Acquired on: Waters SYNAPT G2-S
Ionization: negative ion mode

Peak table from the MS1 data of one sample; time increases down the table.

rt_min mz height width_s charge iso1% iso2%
12.18 728.720 2.0e2 40 - - -
12.18 288.008 1.7e2 36 - - -
12.18 630.794 1.5e2 41 - - -
12.26 680.795 3.0e2 40 - - -
12.26 250.144 2.9e2 96 - - -
12.26 686.743 2.9e2 36 - - -
12.26 492.812 2.0e2 65 - - -
12.26 167.033 1.7e2 81 - - -
12.31 499.293 5.5e2 36 - - -
12.31 600.779 5.0e2 48 - - -
12.31 654.795 3.5e2 96 - - -
12.31 645.529 3.5e2 73 - - -
12.31 367.233 3.1e2 61 - - -
12.31 129.929 2.2e2 73 - - -
12.31 464.810 2.0e2 37 - - -
12.39 364.860 4.8e2 17 - - -
12.39 836.697 2.7e2 77 - - -
12.39 664.825 2.6e2 68 - - -
12.39 374.818 2.2e2 52 - - -
12.39 235.021 1.7e2 20 - - -
12.45 280.907 7.6e2 106 - - -
12.45 196.024 3.4e2 80 - - -
12.45 752.739 3.2e2 35 - - -
12.45 721.790 2.1e2 25 - - -
12.45 768.710 1.9e2 53 - - -
12.51 342.199 5.8e2 33 - - -
12.51 770.706 5.4e2 52 - - -
12.51 789.769 2.8e2 81 - - -
12.51 798.710 2.6e2 57 - - -
12.51 658.735 2.6e2 40 - - -
12.51 228.884 2.4e2 32 - - -
12.59 642.757 5.9e2 44 - - -
12.59 355.158 5.6e2 101 - - -
12.59 220.955 3.0e2 41 - - -
12.59 165.041 3.0e2 133 - - -
12.59 182.922 2.6e2 88 - - -
12.65 209.079 6.7e2 161 - - -
12.65 626.794 5.4e2 37 - - -
12.65 516.823 5.2e2 40 - - -
12.65 832.750 4.2e2 73 - - -
